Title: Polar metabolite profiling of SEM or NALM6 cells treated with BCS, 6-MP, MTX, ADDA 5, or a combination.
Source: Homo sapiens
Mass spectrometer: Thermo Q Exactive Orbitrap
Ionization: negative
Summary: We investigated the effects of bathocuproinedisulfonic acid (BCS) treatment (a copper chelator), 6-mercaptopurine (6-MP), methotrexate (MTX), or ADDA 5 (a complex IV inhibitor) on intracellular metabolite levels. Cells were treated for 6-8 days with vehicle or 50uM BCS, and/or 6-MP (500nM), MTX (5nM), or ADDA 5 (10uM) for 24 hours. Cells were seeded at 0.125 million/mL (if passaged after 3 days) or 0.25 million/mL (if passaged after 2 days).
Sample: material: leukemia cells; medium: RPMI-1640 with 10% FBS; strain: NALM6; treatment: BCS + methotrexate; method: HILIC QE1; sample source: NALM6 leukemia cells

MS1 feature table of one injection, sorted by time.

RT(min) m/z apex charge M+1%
9.65 172.958 6.6e5 - -
9.65 170.046 5.6e5 - -
9.65 135.057 3.7e5 - -
9.68 333.060 1.9e6 1 9
9.68 259.023 1.6e6 - -
9.68 307.989 5.2e5 - -
9.68 323.063 5.1e5 1 5
9.68 379.033 4.7e5 - -
9.68 335.074 4.3e5 1 7
9.68 409.099 3.9e5 - -
9.74 302.052 2.9e6 1 10
9.74 227.961 1.7e6 - -
9.74 183.971 1.4e6 - -
9.74 174.947 7.4e5 - -
9.74 382.966 7.1e5 - -
9.74 193.008 3.9e5 - -
9.74 165.020 3.5e5 - -
9.74 362.085 3.2e5 - -
9.76 392.017 2.7e6 - -
9.76 395.028 2.7e6 1 13
9.76 201.004 2.5e6 1 8
9.76 177.004 2.2e6 - -
9.76 376.021 1.6e6 - -
9.76 78.959 1.1e6 - -
9.76 185.009 8.0e5 - -
9.76 394.032 7.2e5 - -
9.76 86.025 6.8e5 - -
9.76 76.970 5.2e5 - -
9.76 95.980 5.1e5 - -
9.82 115.004 5.5e6 1 5
9.82 349.023 4.1e6 1 10
9.82 273.073 3.6e6 1 11
9.82 362.006 2.6e6 - -
9.82 345.058 2.0e6 1 9
9.82 161.046 1.8e6 - -
9.82 333.028 1.7e6 1 8
9.82 275.022 1.6e6 1 13
9.82 318.016 1.5e6 - -
9.82 243.063 1.3e6 1 8
9.82 348.027 1.0e6 - -
9.82 465.089 1.0e6 - -
9.82 351.038 9.5e5 - -
9.82 361.023 7.0e5 - -
9.82 242.055 6.8e5 - -
9.82 247.027 6.1e5 - -
9.82 321.028 3.9e5 - -
9.82 222.062 3.8e5 - -
9.82 332.032 3.7e5 - -
9.82 274.026 3.7e5 - -
9.82 409.100 3.6e5 - -
9.82 305.033 3.5e5 - -
9.82 396.972 3.5e5 - -
9.82 229.977 3.4e5 - -
9.82 395.017 3.2e5 - -
9.82 291.017 3.2e5 - -
9.92 174.017 1.9e6 - -
9.92 128.012 8.5e5 - -
9.95 578.960 5.1e6 1 23
9.95 306.986 3.6e6 1 13
9.95 407.028 2.7e6 1 14
9.95 170.994 2.5e6 - -
9.95 183.971 1.2e6 - -
9.95 338.074 1.1e6 1 15
9.95 192.052 8.8e5 - -
9.95 185.009 7.4e5 - -
9.95 129.039 7.4e5 - -
9.95 289.034 6.6e5 - -
9.95 112.012 5.1e5 - -
9.95 321.028 4.6e5 1 21
9.95 365.037 4.1e5 - -
9.95 128.007 4.0e5 - -
9.95 229.977 3.9e5 - -
9.95 168.991 3.8e5 - -
9.95 154.948 3.2e5 - -
9.97 425.039 1.2e6 - -
9.97 381.982 8.2e5 - -
9.98 392.017 2.8e6 - -
9.98 266.089 1.2e6 1 11
9.98 335.976 1.1e6 - -
9.98 379.966 1.1e6 1 17
9.98 155.993 1.0e6 - -
9.98 321.047 6.9e5 1 16
9.98 406.032 5.8e5 - -
9.98 118.015 5.5e5 - -
9.98 277.057 4.3e5 - -
10.03 86.025 8.0e5 - -
10.03 119.035 3.7e5 - -
10.03 266.981 3.2e5 - -
10.06 379.033 1.7e6 1 13
10.06 103.004 1.5e6 - -
10.06 335.074 7.6e5 1 14
10.06 378.037 4.7e5 - -
10.06 183.013 4.5e5 - -
10.06 307.989 4.2e5 1 22
10.06 276.988 4.0e5 - -
10.06 108.022 3.8e5 - -
10.08 365.084 3.9e6 1 15
10.09 437.019 4.6e6 1 13
10.09 106.996 2.7e6 1 7
10.09 351.038 2.1e6 1 17
10.09 456.994 1.9e6 1 14
10.09 164.057 1.7e6 - -
10.09 157.012 1.4e6 - -
10.09 565.049 8.5e5 1 18
10.09 332.063 7.6e5 - -
10.09 350.042 6.2e5 - -
10.09 735.983 5.6e5 - -
10.09 259.985 5.2e5 - -
10.09 573.107 4.7e5 1 26
10.09 135.039 4.3e5 - -
10.09 239.004 3.9e5 - -
10.09 348.058 3.7e5 - -
10.09 217.036 3.5e5 - -
10.11 307.048 1.2e6 1 14
10.11 88.988 3.1e6 - -
10.11 117.019 2.4e6 - -
10.11 228.997 1.8e6 - -
10.11 279.053 1.0e6 1 10
10.11 423.047 6.7e5 - -
10.11 534.972 4.2e5 1 28
10.11 310.989 4.1e5 - -
10.11 279.451 3.8e5 - -
10.11 161.026 3.4e5 - -
10.11 306.052 3.2e5 - -
10.14 75.009 5.4e6 - -
10.14 96.970 3.6e6 - -
10.14 135.035 3.0e6 - -
10.14 72.993 2.4e6 - -
10.14 135.025 2.1e6 - -
10.14 415.038 1.7e6 1 17
10.14 78.959 1.1e6 - -
10.14 89.006 8.5e5 - -
10.14 74.025 7.4e5 - -
10.14 161.009 7.1e5 - -
10.14 71.014 6.6e5 - -
10.14 76.970 5.9e5 - -
10.14 95.980 4.2e5 - -
10.14 208.047 4.1e5 - -
10.14 139.023 3.8e5 - -
10.14 98.967 3.6e5 - -
10.17 263.476 2.4e6 2 24
10.17 135.026 2.4e6 - -
10.17 307.048 6.6e5 - -
10.17 427.027 5.1e5 - -
10.17 507.994 4.9e5 1 17
10.17 264.474 3.5e5 2 21
10.25 132.030 1.6e6 - -
10.25 104.035 3.9e5 - -
10.27 174.017 1.1e6 - -
10.27 128.012 4.6e5 - -
10.30 426.022 5.3e6 - -
10.30 527.958 1.1e6 1 28
10.30 346.056 8.3e5 - -
10.30 576.031 6.1e5 1 30
10.30 362.052 5.9e5 1 5
10.30 284.979 3.2e5 - -
10.32 458.041 4.9e5 1 26
10.32 280.029 4.3e5 - -
10.32 319.044 3.5e5 - -
10.32 324.019 3.4e5 - -
10.33 257.982 2.4e6 - -
10.33 228.997 1.6e6 1 7
10.33 134.048 1.4e6 - -
10.33 350.976 6.4e5 1 16
10.33 423.047 5.2e5 - -
10.33 371.539 3.4e5 - -
10.33 277.018 3.4e5 - -
10.35 75.009 5.2e6 - -
10.35 88.988 2.5e6 - -
10.35 117.019 2.2e6 - -
10.35 89.025 2.0e6 - -
10.35 80.965 1.8e6 - -
10.35 129.031 1.2e6 - -
10.35 122.025 1.1e6 - -
10.35 88.040 1.0e6 - -
10.35 166.015 1.0e6 - -
10.35 138.986 6.2e5 - -
10.35 71.014 6.1e5 - -
10.35 98.025 6.1e5 - -
10.35 192.964 5.2e5 - -
10.35 200.998 5.1e5 - -
10.35 169.008 4.4e5 - -
10.35 82.030 3.8e5 - -
10.35 118.999 3.7e5 - -
10.35 167.005 3.7e5 - -
10.35 125.025 3.6e5 - -
10.38 138.020 3.9e6 - -
10.38 106.996 3.7e6 1 8
10.38 115.004 3.1e6 - -
10.38 123.999 2.9e6 - -
10.38 127.999 2.4e6 - -
10.38 114.020 1.4e6 - -
10.38 335.074 1.3e6 - -
10.38 109.041 1.2e6 - -
10.38 158.010 1.1e6 - -
10.38 255.233 1.0e6 1 21
10.38 157.026 8.9e5 - -
10.38 135.037 8.1e5 - -
10.38 172.958 7.9e5 - -
10.38 153.031 5.9e5 - -
10.38 156.030 5.9e5 - -
10.38 168.013 5.8e5 - -
10.38 259.023 5.8e5 - -
10.38 168.984 5.5e5 - -
10.38 197.018 5.4e5 - -
10.38 310.989 5.3e5 - -
10.38 283.265 5.2e5 - -
10.38 322.981 4.6e5 - -
10.38 212.075 4.5e5 - -
10.38 229.977 4.4e5 - -
10.38 405.042 4.3e5 - -
10.38 185.987 4.1e5 - -
10.38 266.980 4.1e5 - -
10.38 275.014 4.0e5 1 4
10.38 382.966 3.8e5 1 21
10.38 137.025 3.7e5 - -
10.38 154.948 3.7e5 - -
10.38 291.084 3.6e5 - -
10.38 362.085 3.5e5 - -
10.38 113.036 3.4e5 - -
10.38 426.938 3.2e5 1 35
10.41 393.013 3.9e6 1 12
10.41 306.986 3.8e6 1 16
10.41 351.038 3.1e6 1 14
10.41 407.028 2.6e6 1 13
10.41 379.033 1.9e6 - -
10.41 396.961 1.4e6 - -
10.41 279.053 1.2e6 - -
10.41 302.052 1.2e6 - -
10.41 307.048 1.0e6 1 11
10.41 335.017 9.9e5 1 22
10.41 174.017 8.0e5 - -
10.41 350.042 8.0e5 - -
10.41 549.970 6.3e5 - -
10.41 406.032 5.6e5 - -
10.41 259.985 5.3e5 - -
10.41 293.176 5.1e5 1 18
10.41 378.037 5.1e5 - -
10.41 239.004 4.9e5 - -
10.41 321.028 4.5e5 - -
10.41 304.996 4.0e5 - -
10.41 132.036 4.0e5 - -
10.41 245.972 3.9e5 - -
10.41 317.015 3.7e5 - -
10.41 278.057 3.2e5 - -
10.44 201.052 8.0e5 - -
10.46 154.999 9.0e5 - -
10.46 135.025 6.3e5 - -
10.46 372.004 4.2e5 1 4
10.46 395.028 3.4e5 - -
10.49 94.981 5.4e6 - -
10.49 96.970 1.7e6 - -
10.52 261.949 8.3e5 - -
10.52 341.073 6.5e5 1 13
10.57 174.017 1.0e6 - -
10.57 144.007 4.0e5 - -
10.62 105.019 5.1e6 1 3
10.62 334.011 3.3e6 - -
10.62 404.028 2.3e6 1 17
10.62 96.970 2.1e6 - -
10.62 206.031 1.9e6 - -
10.62 246.991 1.9e6 1 5
10.62 188.020 1.8e6 - -
10.62 80.965 1.4e6 - -
10.62 149.009 1.2e6 - -
10.62 191.020 1.1e6 - -
10.62 334.023 7.6e5 - -
10.62 263.022 7.5e5 1 4
10.62 135.036 6.1e5 - -
10.62 316.012 5.9e5 - -
10.62 421.043 5.6e5 - -
10.62 112.988 5.0e5 - -
10.62 74.025 5.0e5 - -
10.62 146.018 5.0e5 - -
10.62 235.046 4.9e5 - -
10.62 319.012 4.7e5 1 3
10.62 245.994 4.6e5 - -
10.62 184.986 4.2e5 - -
10.62 365.017 4.1e5 - -
10.62 78.959 3.8e5 - -
10.62 415.037 3.8e5 1 16
10.62 135.025 3.7e5 - -
10.65 72.993 1.3e6 - -
10.65 85.030 7.7e5 - -
10.65 161.009 6.6e5 - -
10.65 76.970 5.9e5 - -
10.65 155.000 5.5e5 - -
10.65 86.025 5.4e5 - -
10.65 95.980 4.2e5 - -
10.65 71.014 3.7e5 - -
10.65 154.975 3.7e5 - -
10.68 403.032 5.5e5 - -
10.73 335.074 5.7e5 - -
10.73 174.017 5.1e5 - -
10.79 127.999 3.5e6 - -
10.79 306.986 2.9e6 - -
10.79 424.043 2.8e6 - -
10.79 136.033 2.7e6 - -
10.79 337.023 1.5e6 1 10
10.79 406.044 1.5e6 - -
10.79 517.998 1.4e6 1 21
10.79 424.055 1.1e6 - -
10.79 155.000 9.2e5 1 11
10.79 383.017 7.1e5 1 23
10.79 409.044 7.1e5 - -
10.79 312.008 4.7e5 - -
10.79 135.025 4.6e5 - -
10.79 73.017 4.5e5 - -
10.79 405.048 4.2e5 - -
10.79 135.035 4.1e5 - -
10.79 259.985 3.8e5 - -
10.79 363.069 3.7e5 - -
10.79 179.020 3.6e5 - -
10.81 313.005 1.6e6 1 5
10.81 237.026 4.8e5 - -
10.81 439.035 3.5e5 1 6
10.81 111.009 2.5e6 1 6
10.81 87.009 1.7e6 - -
10.81 100.988 1.0e6 - -
10.81 288.976 5.6e5 1 23
10.81 193.036 3.3e5 - -
10.81 336.027 3.3e5 - -
10.83 235.027 5.0e5 - -
10.84 578.960 2.8e6 1 26
10.84 426.058 2.1e6 - -
10.84 362.085 1.6e6 1 12
10.84 267.036 8.3e5 1 10
10.84 441.051 6.2e5 1 6
10.84 379.966 4.5e5 - -
10.84 409.100 4.4e5 - -
10.84 423.058 3.6e5 - -
10.90 304.996 5.0e6 1 9
10.90 306.016 3.5e6 - -
10.90 304.000 1.2e6 - -
10.90 263.022 1.2e6 - -
10.90 233.011 1.1e6 - -
10.90 245.011 6.8e5 1 11
10.90 242.031 6.0e5 - -
10.92 296.026 1.2e6 1 13
10.92 278.016 9.1e5 - -
10.92 234.903 4.7e5 - -
10.94 324.899 4.4e5 - -
10.95 322.972 9.8e5 1 12
10.95 336.058 7.2e5 1 16
10.95 546.988 6.4e5 1 24
10.95 321.009 4.2e5 1 14
10.95 290.949 4.0e5 1 5
10.95 226.932 3.9e5 - -
10.95 340.982 3.3e5 1 3
11.03 299.917 6.6e5 1 24
11.03 221.939 5.8e5 - -
11.03 263.053 3.3e5 - -
11.03 307.990 3.3e5 - -
11.03 100.988 3.3e5 - -
11.05 245.011 5.9e5 - -
11.06 105.019 4.5e6 1 3
11.06 145.014 4.3e6 - -
11.06 127.004 3.5e6 - -
11.06 133.014 1.7e6 - -
11.06 110.025 1.6e6 - -
11.06 289.001 1.5e6 1 8
11.06 110.970 1.2e6 - -
11.06 202.942 1.0e6 - -
11.06 134.047 1.0e6 - -
11.06 132.995 1.0e6 - -
11.06 200.966 9.3e5 - -
11.06 204.980 9.1e5 - -
11.06 170.010 9.0e5 - -
11.06 129.031 8.3e5 - -
11.06 320.991 8.1e5 1 13
11.06 304.012 7.7e5 - -
11.06 154.947 7.5e5 - -
11.06 169.014 7.4e5 - -
11.06 226.933 7.4e5 - -
11.06 201.052 7.0e5 - -
11.06 85.004 6.1e5 - -
11.06 588.076 5.9e5 1 16
11.06 286.002 5.9e5 - -
11.06 76.970 5.9e5 - -
11.06 423.023 5.2e5 - -
11.06 103.004 5.0e5 - -
11.06 300.914 4.8e5 - -
11.06 382.966 4.1e5 - -
11.06 273.007 4.1e5 1 15
11.06 409.044 4.0e5 1 19
11.06 376.895 3.9e5 1 27
11.06 262.026 3.9e5 - -
11.06 275.014 3.7e5 - -
11.06 174.017 3.4e5 - -
11.06 149.954 3.3e5 - -
11.06 381.982 3.3e5 - -
11.08 335.063 8.2e5 - -
11.09 204.999 5.1e6 1 6
11.09 106.996 3.3e6 - -
11.09 210.973 7.7e5 - -
11.09 113.025 3.9e5 - -
11.22 235.010 1.9e6 1 8
11.22 142.015 6.3e5 - -
11.22 288.950 5.3e5 - -
11.22 231.015 4.7e5 - -
